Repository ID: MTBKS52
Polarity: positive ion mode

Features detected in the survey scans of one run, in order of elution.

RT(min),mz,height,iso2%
2.44,138.980,4.3e0,-
2.44,268.104,4.1e0,-
2.44,157.956,2.0e0,-
2.46,112.019,7.0e0,-
2.46,142.965,4.1e0,-
2.47,186.958,2.8e1,-
2.47,158.004,1.7e1,-
2.47,141.000,7.1e0,-
2.48,114.968,1.5e1,-
2.49,202.949,8.1e0,-
2.49,554.459,4.1e0,-
2.49,193.926,3.1e0,-
2.51,111.021,2.4e1,-
2.52,149.027,8.1e0,-
2.52,159.964,7.1e0,-
2.53,182.960,1.2e1,-
2.54,348.162,3.0e0,-
2.55,318.167,1.0e1,-
2.55,137.986,2.0e0,-
2.55,103.054,2.7e1,-
2.56,143.958,1.2e1,-
2.57,139.990,6.1e0,-
2.57,249.048,2.0e0,-
2.57,101.506,2.0e0,-
2.58,156.964,9.1e0,-
2.58,376.163,3.0e0,-
2.59,114.972,1.6e1,-
2.59,422.184,4.1e0,-
2.60,137.058,3.3e1,-
2.60,179.070,2.3e1,-
2.60,145.943,1.4e1,-
2.60,139.043,2.0e0,-
2.61,434.160,2.8e1,-
2.61,158.004,1.9e1,-
2.62,368.096,2.3e1,-
2.62,111.981,1.3e1,-
2.62,142.952,4.1e0,-
2.63,142.971,1.2e1,-
2.64,317.192,1.5e1,-
2.64,385.122,1.5e1,-
2.64,137.962,3.0e0,-
2.64,136.062,2.0e0,-
2.66,117.935,9.1e0,-
2.66,157.135,7.1e0,-
2.66,101.018,3.0e0,-
2.66,100.508,9.1e0,-
2.67,186.959,3.2e1,-
2.67,102.015,8.1e0,-
2.67,112.520,2.0e0,-
2.69,130.014,6.1e0,-
2.70,112.024,9.1e0,-
2.70,139.961,5.1e0,-
2.70,158.092,3.0e0,-
2.71,202.107,1.4e1,-
2.71,142.957,5.3e0,-
2.71,102.090,3.0e0,-
2.71,157.998,1.3e1,-
2.71,163.089,4.1e0,-
2.71,179.994,2.0e0,-
2.71,363.015,2.0e0,-
2.73,143.957,1.0e1,-
2.73,201.118,8.8e0,-
2.74,281.146,2.7e1,-
2.74,173.133,2.2e1,-
2.74,110.022,1.0e1,-
2.74,143.047,4.1e0,-
2.75,145.932,1.8e1,-
2.75,158.076,8.1e0,-
2.76,516.230,8.1e0,-
2.77,171.025,9.1e0,-
2.77,447.244,4.1e0,-
2.78,308.092,3.2e1,-
2.78,156.965,1.1e1,-
2.78,120.078,5.1e0,-
2.78,157.139,4.1e0,-
2.80,158.000,2.2e1,-
2.81,236.945,6.1e0,-
2.81,142.994,3.0e0,-
2.82,422.180,6.1e0,-
2.82,276.155,5.1e0,-
2.83,156.964,1.1e1,-
2.83,130.006,8.4e0,-
2.83,144.974,3.0e0,-
2.84,186.962,2.8e1,-
2.84,100.510,1.0e1,-
2.84,139.024,4.1e0,-
2.85,117.937,1.1e1,-
2.86,111.019,2.7e1,-
2.87,461.223,4.1e0,-
2.88,189.114,1.2e1,-
2.88,169.977,1.1e1,-
2.88,170.989,3.0e0,-
2.90,145.930,1.3e1,-
2.90,116.071,6.1e0,-
2.90,224.058,2.0e0,-
2.92,470.135,6.1e0,-
2.92,149.946,6.1e0,-
2.93,342.206,8.7e0,-
2.93,202.952,8.1e0,-
2.93,110.014,7.1e0,-
2.93,236.934,5.4e0,-
2.93,155.976,3.6e0,-
2.93,101.044,3.0e0,-
2.96,100.505,6.9e0,-
2.96,140.961,4.1e0,-
2.98,229.158,1.7e1,-
2.98,112.959,1.1e1,-
2.98,143.049,4.1e0,-
2.99,169.017,3.0e0,-
3.00,115.963,1.3e1,-
3.00,131.963,4.1e0,-
3.01,157.997,1.6e1,-
3.01,100.513,7.1e0,-
3.01,297.092,5.1e0,-
3.03,139.957,4.7e0,-
3.04,112.014,1.0e1,-
3.04,136.059,7.8e0,-
3.05,171.987,6.1e0,-
3.06,117.933,9.2e0,-
3.07,126.984,2.0e0,-
3.10,114.974,1.4e1,-
3.10,115.968,1.1e1,-
3.10,184.981,6.1e0,-
3.11,112.017,1.2e1,-
3.11,187.957,6.1e0,-
3.11,127.970,3.0e0,-
3.12,468.134,2.0e0,-
3.14,102.023,4.1e0,-
3.15,158.004,1.9e1,-
3.15,445.251,2.0e0,-
3.16,156.969,1.1e1,-
3.17,285.099,2.0e0,-
3.19,166.078,2.0e0,-
3.20,146.061,2.5e1,-
3.20,117.932,7.1e0,-
3.20,108.018,2.0e0,-
3.21,115.964,1.2e1,-
3.21,447.263,2.0e0,-
3.23,171.998,1.2e1,-
3.23,120.076,3.0e0,-
3.23,459.219,2.0e0,-
3.24,154.974,7.9e0,-
3.25,202.958,6.1e0,-
3.26,100.510,1.0e1,-
3.26,165.989,3.7e0,-
3.28,159.965,1.5e1,-
3.30,102.030,7.1e0,-
3.31,158.001,1.4e1,-
3.31,115.970,1.2e1,-
3.33,149.020,4.1e0,-
3.34,265.149,3.1e1,-
3.34,757.213,2.0e1,-
3.34,110.018,1.1e1,-
3.36,102.125,3.0e0,-
3.37,158.009,2.5e1,-
3.37,199.987,3.0e0,-
3.37,125.971,3.0e0,-
3.37,188.077,3.8e0,-
3.38,599.153,2.1e1,-
3.38,114.090,1.4e1,-
3.39,201.002,4.1e0,-
3.40,100.512,7.1e0,-
3.40,385.128,2.0e0,-
3.41,154.990,1.3e1,-
3.41,551.915,1.1e1,-
3.42,202.968,5.1e0,-
3.42,145.078,3.0e0,-
3.43,141.962,3.1e1,-
3.45,321.151,2.0e1,-
3.45,102.011,5.1e0,-
3.46,156.969,1.0e1,-
3.46,138.982,4.1e0,-
3.48,408.068,2.0e0,-
3.48,171.996,1.2e1,-
3.50,339.127,5.1e0,-
3.50,155.978,3.0e0,-
3.52,159.964,1.7e1,-
3.53,501.146,5.1e0,-
3.53,149.023,5.1e0,-
3.53,102.034,4.1e0,-
3.53,145.932,1.6e1,-
3.53,117.938,8.9e0,-
3.55,127.077,2.4e1,-
3.55,157.999,1.9e1,-
3.56,112.976,5.9e0,-
3.57,116.068,4.1e0,-
3.59,114.968,1.3e1,-
3.59,437.176,1.2e1,-
3.59,102.017,9.1e0,-
3.59,564.153,1.5e1,-
3.59,694.070,9.1e0,-
3.60,680.067,2.1e1,-
3.60,501.096,7.1e0,-
3.62,338.553,2.1e1,-
3.62,614.126,1.7e1,-
3.62,182.971,1.0e1,-
3.63,438.192,3.2e1,-
3.64,140.992,5.1e0,-
3.65,158.003,2.2e1,-
3.65,159.960,1.0e1,-
3.66,728.205,7.1e0,-
3.66,263.143,6.1e0,-
3.66,460.260,4.1e0,-
3.68,479.061,5.1e0,-
3.69,111.019,3.1e1,-
3.70,100.506,8.1e0,-
3.70,743.194,1.5e1,-
3.70,130.004,6.1e0,-
3.70,126.968,5.1e0,-
3.71,111.981,1.2e1,-
3.71,110.021,1.0e1,-
3.71,148.966,2.0e0,-
3.72,744.201,1.3e1,-
3.72,113.019,6.1e0,-
3.73,145.923,1.0e1,-
3.73,102.092,4.1e0,-
3.74,141.959,3.8e1,-
3.75,145.929,1.2e1,-
3.75,114.973,1.1e1,-
3.75,156.971,8.9e0,-
3.75,480.227,3.0e0,-
3.75,111.978,1.3e1,-
3.78,685.039,1.2e1,-
3.79,609.612,1.9e1,-
3.79,266.155,1.2e1,-
3.79,676.082,1.0e1,-
3.79,725.055,8.1e0,-
3.80,564.137,1.7e1,-
3.81,110.023,7.1e0,-
3.82,712.080,4.1e0,-
3.83,112.016,1.3e1,-
3.83,156.961,6.1e0,-
3.85,115.961,8.7e0,-
3.86,422.148,2.2e1,-
3.86,407.162,1.9e1,-
3.86,585.003,1.4e1,-
3.86,604.130,1.1e1,-
3.86,620.107,7.1e0,-
3.88,619.080,2.5e1,-
3.89,618.057,2.3e1,-
3.89,130.009,6.1e0,-
3.92,1884.426,8.1e0,-
3.92,612.403,3.5e1,-
3.92,544.024,1.1e1,-
3.92,112.963,7.1e0,-
3.93,447.088,2.4e1,-
3.93,115.966,1.1e1,-
3.95,100.510,1.1e1,-
3.95,145.928,9.4e0,-
3.96,145.933,1.2e1,-
3.96,215.132,8.8e0,-
3.96,143.041,4.1e0,-
3.97,757.211,3.3e1,-
3.97,110.018,1.0e1,-
3.97,171.149,3.0e0,-
3.98,422.156,3.7e1,-
4.00,337.055,2.7e1,-
4.00,115.958,1.1e1,-
4.01,141.959,3.7e1,-
4.02,209.152,3.2e1,-
4.03,653.805,9.1e0,-
4.04,618.573,1.7e1,-
4.04,100.505,8.1e0,-
4.05,130.009,5.1e0,-
4.06,182.979,1.0e1,-
4.08,1294.172,3.4e1,-
4.09,787.218,2.2e1,-
4.09,117.958,7.9e0,-
4.10,612.174,2.7e1,-
4.10,112.959,1.5e1,-
4.10,139.981,6.3e0,-
4.10,416.009,6.1e0,-
4.10,140.956,5.1e0,-
4.14,775.203,1.3e1,-
4.15,548.135,3.6e1,-
4.15,593.134,2.7e1,-
4.16,1129.281,3.3e1,-
4.16,589.125,1.1e1,-
4.17,156.969,1.2e1,-
4.20,181.050,3.3e1,-
4.20,115.964,1.4e1,-
4.21,100.506,9.1e0,-
4.23,110.019,1.0e1,-
4.24,156.964,1.4e1,-
4.25,142.958,4.1e0,-
4.26,237.187,2.9e1,-
4.27,449.111,3.1e1,-
4.28,618.128,1.9e1,-
4.29,1244.224,3.6e1,-
4.29,325.047,2.6e1,-
4.29,594.602,9.6e0,-
4.30,143.955,8.2e0,-
4.30,610.158,7.7e0,-
4.30,611.150,3.0e1,-
4.32,102.028,6.1e0,-
4.33,130.008,1.0e1,-
4.35,141.961,3.6e1,-
4.35,110.016,1.7e1,-
4.36,158.000,1.7e1,-
4.37,112.964,1.0e1,-
4.38,406.063,3.6e1,-
4.38,117.938,8.1e0,-
4.38,798.156,6.1e0,-
4.39,202.088,2.4e1,-
4.39,147.047,1.3e1,-
4.39,154.982,1.1e1,-
4.41,623.111,2.3e1,-
4.41,577.155,1.7e1,-
4.41,1436.269,1.3e1,-
4.41,1464.262,3.1e1,-
4.41,340.046,2.5e1,-
4.41,786.194,2.5e1,-
4.43,156.964,1.0e1,-
4.43,139.023,6.1e0,-
4.44,579.170,3.2e1,-
4.44,794.048,4.2e0,-
4.46,111.985,1.6e1,-
4.46,171.995,1.4e1,-
4.46,142.972,7.7e0,-
4.46,112.015,1.8e1,-
4.47,580.171,1.0e1,-
4.48,236.943,6.1e0,-
4.49,112.958,1.0e1,-
4.49,303.883,6.1e0,-
4.50,159.966,1.4e1,-
4.51,483.240,3.5e1,-
4.51,771.204,3.1e1,-
4.51,126.961,5.1e0,-
4.52,686.164,1.0e1,-
4.53,158.002,1.6e1,-
4.54,332.215,2.5e1,-
4.54,565.148,2.0e1,-
4.55,102.010,8.1e0,-
4.56,182.981,1.0e1,-
4.56,139.990,7.1e0,-
4.57,147.048,7.1e0,-
4.58,758.189,3.7e1,-
4.58,130.009,1.0e1,-
4.59,302.204,1.7e1,-
4.59,114.973,1.5e1,-
4.59,100.509,1.1e1,-
4.60,115.963,8.3e0,-
4.62,102.014,6.1e0,-
4.63,159.962,1.4e1,-
4.63,611.165,2.1e1,-
4.63,176.970,6.1e0,-
4.64,186.957,3.8e1,-
4.64,330.105,5.1e0,-
4.64,114.073,4.1e0,-
4.65,521.189,3.4e1,-
4.65,543.178,2.5e1,-
4.65,117.955,1.0e1,-
4.65,578.163,7.1e0,-
4.68,609.172,1.6e1,-
4.68,114.972,8.4e0,-
4.69,143.961,1.4e1,-
4.69,522.195,1.3e1,-
4.69,111.519,4.9e0,-
4.70,139.991,7.1e0,-
4.71,141.960,3.8e1,-
4.73,735.879,9.5e0,-
4.74,287.055,3.6e1,-
4.76,157.999,1.3e1,-
4.76,100.503,7.1e0,-
4.77,625.173,1.5e1,-
4.77,114.974,1.1e1,-
4.77,787.208,1.1e1,-
4.78,801.227,2.0e1,-
4.79,577.152,2.9e1,-
4.79,145.930,1.3e1,-
4.79,156.964,9.1e0,-
4.79,115.962,1.2e1,-
4.79,102.015,1.0e1,-
4.80,577.167,3.2e1,-
4.81,111.985,2.1e1,-
4.82,207.068,2.9e1,-
4.85,833.199,1.7e1,-
4.85,834.190,9.8e0,-
4.85,165.053,7.1e0,-
4.85,147.045,2.7e1,-
4.85,812.648,2.7e1,-
4.86,798.162,3.5e1,-
4.86,782.643,2.2e1,-
4.87,1594.325,2.7e1,-
4.87,414.062,2.5e1,-
4.88,870.123,1.9e1,-
4.89,785.194,2.1e1,-
4.90,112.017,1.7e1,-
4.90,596.148,7.5e0,-
4.90,111.517,6.1e0,-
4.90,347.073,3.5e1,-
4.90,158.001,1.9e1,-
4.91,143.958,9.1e0,-
4.92,187.965,5.1e0,-
4.94,595.157,3.3e1,-
4.95,156.973,1.2e1,-
4.96,158.006,2.2e1,-
4.96,517.156,1.1e1,-
4.96,126.963,1.0e1,-
4.98,115.965,1.4e1,-
